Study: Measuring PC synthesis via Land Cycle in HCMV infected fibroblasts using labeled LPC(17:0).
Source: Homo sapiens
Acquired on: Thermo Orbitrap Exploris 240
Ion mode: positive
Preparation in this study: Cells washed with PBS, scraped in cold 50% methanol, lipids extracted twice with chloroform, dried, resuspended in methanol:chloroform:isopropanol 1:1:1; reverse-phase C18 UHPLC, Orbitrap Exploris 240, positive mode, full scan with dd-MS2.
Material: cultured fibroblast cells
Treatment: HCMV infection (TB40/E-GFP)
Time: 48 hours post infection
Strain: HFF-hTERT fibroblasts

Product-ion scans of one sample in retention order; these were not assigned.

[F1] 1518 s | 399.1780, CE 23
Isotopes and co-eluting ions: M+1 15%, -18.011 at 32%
       m/z  abundance
   53.0487       0.02
   88.1114       0.03
   92.1295       0.02
  202.0658       0.03
  399.1775       1.00

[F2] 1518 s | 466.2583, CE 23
       m/z  abundance
   68.0011       0.74
   91.1164       0.91
  108.9198       0.82
  134.9181       0.78
  216.7741       0.80
  310.2534       1.00
  354.2857       0.95

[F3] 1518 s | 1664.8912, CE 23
       m/z  abundance
  191.2775       0.81
  201.7427       0.72
  210.4215       0.90
  234.3257       0.79
  462.2903       1.00
  462.5097       0.87

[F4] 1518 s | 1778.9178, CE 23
       m/z  abundance
  155.0918       0.75
  184.8123       0.81
  203.6383       0.89
  258.1695       0.77
  384.2794       0.72
  509.6753       0.69
 1713.5087       1.00

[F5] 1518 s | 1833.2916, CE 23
       m/z  abundance
  155.5841       0.85
  192.1187       0.89
  205.6080       0.79
  262.4485       0.77
  382.4622       0.72
  384.3700       0.70
  573.6049       0.74
  692.7027       0.74
  732.7444       0.74
 1245.9304       1.00

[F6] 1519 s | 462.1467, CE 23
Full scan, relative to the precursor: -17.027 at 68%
       m/z  abundance
   84.0973       0.86
   93.8557       0.97
  232.9409       1.00
  241.8129       0.99
  313.7872       0.97

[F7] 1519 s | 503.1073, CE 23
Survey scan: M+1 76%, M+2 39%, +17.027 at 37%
       m/z  abundance
   85.8694       0.25
  129.9857       0.31
  167.0552       0.55
  214.2090       0.27
  271.1027       0.27
  281.0509       0.43
  299.0620       1.00
  378.7930       0.32
  415.0367       0.73
  424.0406       0.29

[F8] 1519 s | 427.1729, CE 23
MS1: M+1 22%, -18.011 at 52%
       m/z  abundance
   77.9087       0.21
  121.1601       0.21
  124.9248       0.19
  129.1364       0.20
  169.9505       0.21
  178.1317       0.19
  184.8076       0.18
  202.0657       0.34
  427.1729       1.00

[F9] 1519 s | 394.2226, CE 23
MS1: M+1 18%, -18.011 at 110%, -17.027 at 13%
       m/z  abundance
   51.0338       0.86
   69.9094       0.93
   87.0650       0.92
  185.0249       0.94
  241.2489       0.93
  282.0107       1.00

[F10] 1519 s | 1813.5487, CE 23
       m/z  abundance
  151.3597       0.78
  204.5797       0.75
  204.6539       0.73
  209.0956       0.94
  224.6433       0.77
  227.5907       0.70
  228.9400       0.98
  320.8072       0.78
  410.0237       0.96
  604.2435       0.90
  621.6525       1.00
  662.9023       0.82
  970.1106       0.95

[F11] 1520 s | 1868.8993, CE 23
       m/z  abundance
  153.5271       0.89
  190.4135       0.97
  291.8596       0.81
  405.7715       0.82
  778.4282       0.88
  976.3303       0.88
 1072.2196       0.83
 1273.5931       0.96
 1636.5013       1.00
 1662.3021       0.88
 1829.8492       0.84

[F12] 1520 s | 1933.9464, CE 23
       m/z  abundance
  194.0608       0.82
  206.6439       0.69
  239.0531       0.89
  348.8026       0.74
  455.2188       0.74
  632.5303       1.00
  965.5787       0.72
 1269.1068       0.81
